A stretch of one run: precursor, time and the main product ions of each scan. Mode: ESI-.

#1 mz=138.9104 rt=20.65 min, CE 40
strong (>30%): 138.9107 115.9206 109.0250

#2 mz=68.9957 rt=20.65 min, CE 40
strong (>30%): 68.9957
medium (5-30%): 57.3361 53.7210 50.4972

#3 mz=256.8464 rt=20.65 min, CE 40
strong (>30%): 116.9285
medium (5-30%): 156.8954
weak (<5%): 181.1469 130.1197 99.9256 83.0499

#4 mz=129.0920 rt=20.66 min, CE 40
strong (>30%): 129.0923
medium (5-30%): 75.5932 66.7614 56.9789

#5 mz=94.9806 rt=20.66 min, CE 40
strong (>30%): 77.9696
weak (<5%): 91.0070 80.8073 68.2562

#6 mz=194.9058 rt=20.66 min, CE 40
strong (>30%): 181.0019 177.8952
medium (5-30%): 178.9031 160.8923 153.0195 135.0090 117.9284
weak (<5%): 151.8404 128.0337 125.0243 116.9290 107.0137 81.9678 79.0186

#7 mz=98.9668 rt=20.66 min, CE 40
strong (>30%): 89.8945 73.0611 68.0549 57.0343

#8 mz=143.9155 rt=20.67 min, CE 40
strong (>30%): 99.9257
medium (5-30%): 110.6575 54.1557

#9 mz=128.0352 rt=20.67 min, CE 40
strong (>30%): 128.0353 69.4717
medium (5-30%): 120.5239 67.2166

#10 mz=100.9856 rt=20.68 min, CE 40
strong (>30%): 91.1061 69.7185

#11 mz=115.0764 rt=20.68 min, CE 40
strong (>30%): 99.9258
medium (5-30%): 82.2658 82.2593 63.4641 61.3259 58.8346 51.8320
weak (<5%): 55.1267

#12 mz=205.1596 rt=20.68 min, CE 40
strong (>30%): 205.1599
weak (<5%): 196.8947 166.0543 148.0539 125.9289 94.0665 69.0055

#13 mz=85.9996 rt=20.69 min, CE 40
strong (>30%): 85.9996

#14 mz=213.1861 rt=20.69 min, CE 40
strong (>30%): 213.1861 197.9919

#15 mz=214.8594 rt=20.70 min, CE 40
strong (>30%): 214.8596 197.8566 116.9286 114.9336
medium (5-30%): 197.2282 90.9235 54.9821 50.9053
weak (<5%): 99.9266

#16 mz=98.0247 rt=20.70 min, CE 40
strong (>30%): 98.0247
medium (5-30%): 80.1528 69.3703 62.5653

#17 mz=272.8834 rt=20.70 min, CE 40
strong (>30%): 272.8835 116.9285
medium (5-30%): 61.9882
weak (<5%): 254.8725 236.8626 99.9254

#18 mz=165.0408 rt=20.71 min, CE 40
strong (>30%): 149.0095
medium (5-30%): 165.0409 121.0294 74.9905
weak (<5%): 147.8929 91.0218

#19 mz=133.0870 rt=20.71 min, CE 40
strong (>30%): 110.2113 87.7754 86.1904 82.1144 67.5288 63.9693 60.3993 58.7996 57.2244

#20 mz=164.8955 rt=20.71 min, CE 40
strong (>30%): 164.8956 149.0096
medium (5-30%): 121.0295 74.9908
weak (<5%): 147.8928 136.0528 93.0013 91.0219

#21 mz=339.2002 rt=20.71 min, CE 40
strong (>30%): 339.2004 183.0119
medium (5-30%): 199.8524 177.1409 112.8695 61.9882

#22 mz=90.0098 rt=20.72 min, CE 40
strong (>30%): 90.0097

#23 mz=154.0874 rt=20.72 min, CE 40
strong (>30%): 154.0872 127.0260 61.9883
medium (5-30%): 107.9264 85.0044

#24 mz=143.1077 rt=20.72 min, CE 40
strong (>30%): 133.4909 99.9257 78.5595 76.5305 72.7818 67.7684 67.6369 54.2879
medium (5-30%): 118.4392

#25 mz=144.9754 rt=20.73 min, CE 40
strong (>30%): 106.9081 68.3938 67.5040 61.3213 54.0545

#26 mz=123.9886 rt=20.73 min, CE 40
strong (>30%): 98.5681 95.6319 62.9848

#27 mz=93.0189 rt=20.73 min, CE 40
strong (>30%): 76.9876 74.9908 73.0115 65.0395

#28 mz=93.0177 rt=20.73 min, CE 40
strong (>30%): 76.9876 74.9909 73.0115 65.0396

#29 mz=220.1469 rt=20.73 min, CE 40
strong (>30%): 220.1473
medium (5-30%): 205.1234 148.0530
weak (<5%): 205.1455 177.1294 147.8334 55.0469 55.0443 55.0388 55.0364

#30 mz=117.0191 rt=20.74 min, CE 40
strong (>30%): 99.9258

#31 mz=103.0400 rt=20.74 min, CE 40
strong (>30%): 96.3877 82.5757 80.6208 70.7424 68.8380

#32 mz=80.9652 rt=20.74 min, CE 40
strong (>30%): 80.9651
medium (5-30%): 78.9590

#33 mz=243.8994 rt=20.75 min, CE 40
strong (>30%): 243.8994 61.9882
medium (5-30%): 197.9067
weak (<5%): 119.9232

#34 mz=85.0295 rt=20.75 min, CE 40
strong (>30%): 85.0295
medium (5-30%): 63.5645 59.2077 57.0342

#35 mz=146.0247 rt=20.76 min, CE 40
strong (>30%): 146.0244
medium (5-30%): 129.4710 101.1440 67.9746 66.1958 50.4547

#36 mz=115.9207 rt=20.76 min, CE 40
strong (>30%): 115.9208
medium (5-30%): 99.9258 59.6097

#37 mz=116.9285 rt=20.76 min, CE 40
strong (>30%): 100.9258
weak (<5%): 109.6100 108.8057 90.9268 78.6325 74.8115 66.2349 63.8305 51.7942 50.1301

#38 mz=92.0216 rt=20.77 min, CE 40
strong (>30%): 75.9902
medium (5-30%): 92.0210 75.9944 74.9906 59.9670
weak (<5%): 55.0476

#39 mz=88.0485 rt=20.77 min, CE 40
strong (>30%): 88.0484 75.3909

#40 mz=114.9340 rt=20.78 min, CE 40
strong (>30%): 114.9340 97.9313
weak (<5%): 51.9213

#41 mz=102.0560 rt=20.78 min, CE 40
strong (>30%): 102.0563 75.1443 63.8695 61.9881 60.4195 56.8083

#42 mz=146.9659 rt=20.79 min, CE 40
strong (>30%): 61.9882
medium (5-30%): 102.2264 97.0317 51.0950

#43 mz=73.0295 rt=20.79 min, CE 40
strong (>30%): 73.0295
weak (<5%): 71.0138

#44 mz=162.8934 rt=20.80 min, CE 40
strong (>30%): 162.8935 116.9208
medium (5-30%): 145.8905 133.0658 61.9882
weak (<5%): 147.0807 147.0289 135.0814 122.9674 115.9207 101.0247 89.0427 56.9953

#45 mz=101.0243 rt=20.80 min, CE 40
strong (>30%): 90.0563 57.8950 56.9954

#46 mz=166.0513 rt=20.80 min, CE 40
strong (>30%): 166.0541 79.9574
weak (<5%): 150.0094 136.0531 80.9652 68.9957

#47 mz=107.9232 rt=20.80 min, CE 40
strong (>30%): 99.9258
medium (5-30%): 90.9237 65.0143

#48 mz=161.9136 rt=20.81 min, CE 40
strong (>30%): 115.9207
medium (5-30%): 161.9137

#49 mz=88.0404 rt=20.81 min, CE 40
strong (>30%): 88.0407 76.4919

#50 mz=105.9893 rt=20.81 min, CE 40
strong (>30%): 78.9590 59.9962
medium (5-30%): 103.0753

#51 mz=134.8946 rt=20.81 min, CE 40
strong (>30%): 134.8947
medium (5-30%): 107.0503
weak (<5%): 76.0690

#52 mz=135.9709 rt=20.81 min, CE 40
strong (>30%): 135.9709 109.9419 94.8756
medium (5-30%): 91.1274

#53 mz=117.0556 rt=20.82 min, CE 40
strong (>30%): 99.9258

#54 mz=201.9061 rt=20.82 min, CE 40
strong (>30%): 116.9285
weak (<5%): 99.9256

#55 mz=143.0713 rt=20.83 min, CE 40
strong (>30%): 136.2660 97.2344 92.7055 84.1555 79.3828 53.7031 53.4128 53.2741

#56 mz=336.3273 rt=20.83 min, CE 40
strong (>30%): 336.3272
medium (5-30%): 318.8874 274.8813 58.0300

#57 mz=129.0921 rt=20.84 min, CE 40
strong (>30%): 129.0919
medium (5-30%): 95.7661

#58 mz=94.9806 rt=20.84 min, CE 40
strong (>30%): 77.9696
weak (<5%): 72.1966 52.3985 51.9282

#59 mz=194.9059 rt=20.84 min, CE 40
strong (>30%): 181.0018 177.8953
medium (5-30%): 178.9032 160.8923 153.0190 135.0089 125.0249 117.9285
weak (<5%): 174.1545 116.9280 107.0133 74.9366

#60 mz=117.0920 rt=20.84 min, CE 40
strong (>30%): 99.9258

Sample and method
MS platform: Thermo Q Exactive HF-X Orbitrap
Study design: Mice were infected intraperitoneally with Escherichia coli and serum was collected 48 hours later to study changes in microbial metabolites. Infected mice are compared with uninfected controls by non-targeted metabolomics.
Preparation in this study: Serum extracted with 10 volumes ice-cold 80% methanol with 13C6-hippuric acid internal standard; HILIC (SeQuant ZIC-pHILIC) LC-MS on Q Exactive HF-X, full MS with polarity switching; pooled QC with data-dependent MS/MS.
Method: negative ion data-dependent MS/MS
Run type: pooled QC
This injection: chromatography: HILIC; SeQuant ZIC- pHILIC (150 x 2.1mm,5um); material: Blood (serum)
Title: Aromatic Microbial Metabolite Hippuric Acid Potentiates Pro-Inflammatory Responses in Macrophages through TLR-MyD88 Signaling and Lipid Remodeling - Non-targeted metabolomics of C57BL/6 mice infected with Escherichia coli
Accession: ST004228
